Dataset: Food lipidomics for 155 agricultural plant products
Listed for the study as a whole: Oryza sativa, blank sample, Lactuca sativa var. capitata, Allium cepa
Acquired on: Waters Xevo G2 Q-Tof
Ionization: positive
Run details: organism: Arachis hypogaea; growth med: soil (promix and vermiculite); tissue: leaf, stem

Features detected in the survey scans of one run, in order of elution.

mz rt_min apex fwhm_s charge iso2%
392.287 7.60 4.7e2 8 - -
899.723 7.60 3.7e2 5 - -
916.549 7.60 3.4e2 7 - -
875.784 7.60 3.3e2 5 - -
177.163 7.61 1.7e3 9 - -
654.618 7.61 1.6e3 6 - -
1179.796 7.61 1.3e3 6 - -
1008.850 7.61 1.3e3 8 - -
754.685 7.61 1.0e3 5 1 -
563.534 7.61 7.4e2 11 - -
781.560 7.61 4.8e2 14 - -
171.149 7.61 4.6e2 4 - -
596.463 7.61 3.7e2 5 - -
697.488 7.61 3.4e2 12 - -
445.378 7.62 1.4e3 12 - -
1180.781 7.62 1.0e3 6 - -
573.552 7.62 6.3e2 4 - -
413.319 7.62 5.3e2 5 - -
780.545 7.62 5.3e2 10 - -
712.482 7.62 5.2e2 19 - -
391.343 7.62 4.7e2 6 - -
347.271 7.62 4.7e2 5 - -
748.597 7.62 4.6e2 6 - -
783.568 7.62 3.5e2 21 - -
890.550 7.64 1.1e3 12 - -
929.811 7.64 6.7e2 9 - -
1543.190 7.64 5.5e2 10 - -
890.041 7.64 4.8e2 9 - -
1545.192 7.64 4.6e2 5 - -
345.258 7.64 4.6e2 6 - -
911.777 7.66 1.8e3 10 - -
928.784 7.66 1.5e3 9 - -
591.573 7.66 1.5e3 15 - -
765.644 7.66 1.2e3 11 - -
926.763 7.66 9.5e2 8 - -
939.782 7.66 6.4e2 8 - -
409.364 7.66 6.2e2 11 - -
399.302 7.66 4.6e2 5 - -
608.596 7.66 4.5e2 20 - -
766.905 7.66 4.2e2 8 - -
764.626 7.68 1.7e3 12 1 -
843.695 7.68 1.2e3 9 - -
793.706 7.68 8.9e2 10 - -
111.092 7.68 6.9e2 12 - -
939.815 7.68 6.2e2 9 - -
925.796 7.68 4.8e2 9 - -
596.439 7.68 4.1e2 11 - -
964.798 7.71 1.8e3 5 1 -
907.524 7.71 7.8e2 10 - -
895.537 7.71 6.4e2 20 - -
781.704 7.71 5.7e2 20 - -
911.754 7.71 4.7e2 10 - -
692.520 7.71 4.1e2 13 1 -
715.493 7.71 3.2e2 11 - -
1010.842 7.74 1.9e3 8 - -
592.579 7.74 7.9e2 11 - -
575.495 7.74 5.9e2 9 - -
950.800 7.74 4.8e2 11 - -
427.384 7.77 4.3e2 12 - -
757.554 7.77 3.9e2 13 - -
818.720 7.79 1.6e3 10 1 -
885.675 7.79 1.5e3 6 - -
780.713 7.79 1.1e3 13 - -
997.806 7.79 4.7e2 6 - -
409.383 7.81 1.4e3 9 - -
747.611 7.81 9.6e2 11 1 -
806.732 7.81 5.9e2 12 - -
716.529 7.81 4.8e2 12 - -
890.059 7.81 3.8e2 12 - -
784.570 7.81 3.7e2 13 - -
994.854 7.81 3.5e2 10 1 -
795.686 7.84 1.1e3 6 - -
644.617 7.84 8.9e2 12 - -
327.303 7.84 7.6e2 12 - -
163.149 7.84 6.4e2 6 - -
718.536 7.84 5.8e2 7 - -
203.178 7.84 5.4e2 11 - -
712.501 7.84 5.1e2 13 - -
611.550 7.84 5.1e2 13 - -
782.673 7.84 3.6e2 9 - -
860.519 7.84 3.5e2 7 - -
690.516 7.88 1.8e3 9 - -
787.590 7.88 1.3e3 10 - -
1036.873 7.88 8.7e2 5 1 -
891.553 7.88 4.6e2 8 - -
575.508 7.88 4.5e2 22 - -
745.587 7.88 3.8e2 6 - -
139.125 7.88 3.4e2 13 - -
964.810 7.90 1.1e3 6 - -
806.715 7.90 8.3e2 9 - -
708.668 7.90 8.2e2 13 - -
153.132 7.90 4.9e2 8 - -
898.550 7.90 3.6e2 6 - -
709.652 7.90 3.3e2 10 - -
884.772 7.93 1.3e3 14 - -
169.130 7.93 5.8e2 8 - -
778.730 7.93 4.3e2 6 - -
886.778 7.93 3.5e2 10 - -
954.789 7.95 1.1e3 5 - -
926.779 7.95 1.0e3 7 - -
